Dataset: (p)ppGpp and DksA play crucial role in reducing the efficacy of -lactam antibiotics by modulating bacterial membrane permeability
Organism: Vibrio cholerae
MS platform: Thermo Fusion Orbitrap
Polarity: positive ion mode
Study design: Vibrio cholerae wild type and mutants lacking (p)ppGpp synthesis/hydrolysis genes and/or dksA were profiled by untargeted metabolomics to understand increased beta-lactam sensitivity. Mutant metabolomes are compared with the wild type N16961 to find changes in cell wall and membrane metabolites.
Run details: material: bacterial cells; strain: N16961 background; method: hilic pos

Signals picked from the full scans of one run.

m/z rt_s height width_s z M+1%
136.9249 425 1.9e4 7 - -
810.6099 425 1.7e4 7 - -
612.6959 425 1.7e4 7 - -
453.1673 425 1.7e4 11 - -
372.7521 425 1.7e4 7 - -
316.8031 425 1.6e4 7 - -
812.5894 425 1.6e4 9 - -
406.7494 425 1.5e4 7 - -
317.1151 425 1.3e4 11 - -
486.6971 425 9.0e3 9 - -
570.7628 427 8.6e4 7 - -
271.1306 427 8.4e4 12 1 13
516.8308 427 7.3e4 7 - -
388.8607 427 7.3e4 7 - -
376.8067 427 6.8e4 7 - -
336.8715 427 6.5e4 7 - -
446.7618 427 6.3e4 7 - -
406.8267 427 6.1e4 7 - -
336.8527 427 5.8e4 7 - -
294.8799 427 5.6e4 7 - -
414.7624 427 5.5e4 7 - -
278.8661 427 5.2e4 7 - -
434.8298 427 5.2e4 7 - -
614.8081 427 4.8e4 7 - -
268.8367 427 4.8e4 7 - -
360.8120 427 4.5e4 9 - -
210.8727 427 4.2e4 7 - -
476.7627 427 4.0e4 7 - -
408.8059 427 3.7e4 7 - -
79.9899 427 3.4e4 11 - -
574.7212 427 3.2e4 7 - -
610.8515 427 2.9e4 7 - -
116.8910 427 2.7e4 9 - -
710.6541 427 2.6e4 7 - -
650.6516 427 1.8e4 7 - -
414.2154 427 1.6e4 11 - -
140.9176 427 1.6e4 7 - -
98.9260 427 1.3e4 7 - -
457.2713 427 1.3e4 9 - -
201.0888 427 1.2e4 9 - -
298.8135 429 8.2e4 5 - -
400.8817 429 4.5e4 7 - -
552.8096 429 4.5e4 7 - -
358.8535 429 4.2e4 5 - -
456.8305 429 3.7e4 7 - -
289.1412 429 2.8e4 12 - -
89.1075 431 5.5e4 5 - -
202.9435 434 8.8e4 9 - -
438.9163 434 8.3e4 9 - -
624.9306 434 8.0e4 7 - -
533.9091 434 7.6e4 7 - -
142.9481 434 7.5e4 10 - -
668.8940 434 7.4e4 7 - -
432.9217 434 7.3e4 18 - -
520.9195 434 6.4e4 10 - -
630.9175 434 5.6e4 18 - -
602.9226 434 5.1e4 9 - -
514.9247 436 9.0e4 18 - -
779.9186 436 8.6e4 7 - -
832.9003 436 8.0e4 9 - -
738.9168 436 7.7e4 16 - -
656.9138 436 7.6e4 18 - -
574.9109 436 7.5e4 7 - -
750.8976 436 7.3e4 9 - -
810.9186 436 7.0e4 9 - -
246.9331 436 6.9e4 19 - -
719.9283 436 6.6e4 7 - -
861.9215 436 6.1e4 14 - -
328.9362 436 6.0e4 12 - -
492.9427 436 5.7e4 18 - -
105.0031 436 5.6e4 18 - -
510.9378 436 5.5e4 18 - -
712.9206 436 5.0e4 18 - -
573.4645 436 4.9e4 12 - -
82.9450 436 4.7e4 9 - -
162.9509 436 4.5e4 19 - -
706.9334 436 4.4e4 9 - -
105.0556 436 4.1e4 12 - -
482.9427 436 3.8e4 18 - -
924.9384 438 8.5e4 14 - -
567.9487 438 8.4e4 14 - -
584.9433 438 8.3e4 14 - -
294.9638 438 7.7e4 19 - -
410.9569 438 7.3e4 18 - -
187.0188 438 6.8e4 16 - -
502.9401 438 6.3e4 14 - -
543.9419 438 6.2e4 9 - -
902.9227 438 6.2e4 7 - -
912.9557 438 5.9e4 14 - -
768.4395 438 5.8e4 14 - -
943.9246 438 5.7e4 14 - -
727.4376 438 5.2e4 7 - -
661.9321 438 4.9e4 9 - -
809.4407 438 4.2e4 14 - -
743.9356 438 4.1e4 7 - -
268.9501 438 3.8e4 16 - -
891.4445 438 3.6e4 12 - -
989.9856 439 9.2e4 12 2 63
830.9520 439 8.7e4 14 - -
842.9353 439 8.1e4 14 - -
737.4705 439 7.8e4 11 - -
215.1254 439 7.7e4 32 - -
187.6768 439 7.5e4 16 - -
186.3178 439 7.5e4 16 - -
794.9236 439 7.3e4 18 - -
879.4638 439 7.2e4 12 - -
328.9542 439 6.9e4 18 - -
527.9781 439 6.8e4 10 - -
819.4734 439 6.6e4 7 - -
655.4672 439 6.3e4 12 - -
598.9906 439 6.2e4 16 - -
502.9713 439 6.1e4 18 - -
649.9518 439 6.0e4 12 - -
696.4686 439 5.9e4 12 - -
731.9556 439 5.6e4 11 - -
352.7554 439 5.4e4 12 - -
349.2610 439 5.2e4 12 - -
187.1453 439 5.0e4 14 - -
778.4719 439 5.0e4 11 - -
105.2789 439 4.7e4 9 - -
104.7072 439 4.4e4 16 - -
434.9841 439 4.4e4 16 - -
185.1148 439 4.3e4 18 - -
860.4751 439 4.1e4 7 - -
553.9740 439 3.8e4 9 - -
404.9731 441 9.1e4 14 - -
458.9704 441 7.7e4 18 - -
492.9601 441 7.5e4 14 - -
270.9775 441 7.0e4 19 - -
351.0826 441 6.9e4 11 - -
568.9795 441 6.3e4 12 - -
672.5078 441 6.3e4 11 - -
532.4628 441 6.0e4 12 - -
608.9499 441 5.9e4 14 - -
433.1151 441 4.7e4 9 - -
813.9581 441 4.6e4 9 - -
625.9885 441 4.5e4 7 - -
430.6212 441 4.3e4 12 - -
435.4081 441 3.9e4 12 - -
876.9273 441 3.3e4 12 - -
859.9734 443 8.6e4 12 - -
742.9673 443 8.4e4 18 - -
713.5097 443 8.4e4 9 - -
795.5122 443 8.3e4 7 - -
925.5251 443 8.1e4 9 - -
970.9974 443 7.6e4 9 - -
941.9766 443 7.5e4 11 - -
889.4966 443 7.5e4 7 - -
754.5108 443 7.3e4 11 - -
719.9738 443 6.9e4 12 - -
982.9788 443 6.1e4 11 - -
486.9768 443 6.0e4 14 - -
799.9834 443 5.6e4 7 - -
635.9778 443 5.3e4 9 - -
574.9633 443 4.8e4 12 - -
607.9598 443 4.7e4 14 - -
555.0000 443 4.5e4 12 - -
551.9522 443 2.9e4 16 - -
960.9652 445 8.9e4 12 2 63
590.0029 445 8.0e4 11 - -
268.7416 445 7.6e4 12 - -
801.9774 445 5.7e4 9 - -
186.8466 445 4.9e4 12 - -
853.9694 445 4.3e4 9 - -
186.9633 446 7.2e4 18 - -
467.1022 446 7.0e4 19 - -
821.9859 446 6.7e4 9 - -
104.9790 446 6.1e4 19 - -
104.9829 446 4.1e4 14 - -
598.9691 446 3.8e4 18 - -
130.9578 446 3.7e4 9 - -
203.0811 446 3.4e4 21 - -
728.9155 448 9.1e4 18 - -
260.9279 448 4.6e4 7 - -
146.9256 452 7.2e4 11 - -
290.8843 452 7.0e4 7 - -
334.8741 452 5.5e4 7 - -
356.8561 452 4.2e4 7 - -
186.9121 452 3.9e4 7 - -
153.0635 452 3.8e4 9 - -
284.8892 452 3.1e4 11 - -
282.8970 452 2.4e4 16 - -
308.8504 453 6.7e4 11 - -
242.8786 453 5.9e4 14 - -
202.8860 453 2.8e4 20 - -
218.9174 453 2.6e4 20 - -
310.8476 453 2.6e4 7 - -
180.9784 453 2.5e4 18 - -
350.8480 453 2.1e4 12 - -
244.8757 453 1.9e4 11 - -
372.8300 453 1.7e4 7 - -
366.8088 453 1.7e4 11 - -
244.8707 453 1.6e4 9 - -
558.8313 453 1.0e4 11 - -
368.8062 453 9.0e3 14 - -
220.9145 453 8.9e3 18 - -
268.8638 453 8.7e3 20 - -
434.8303 453 8.3e3 11 - -
576.7711 453 7.1e3 7 - -
266.8657 455 5.4e4 20 - -
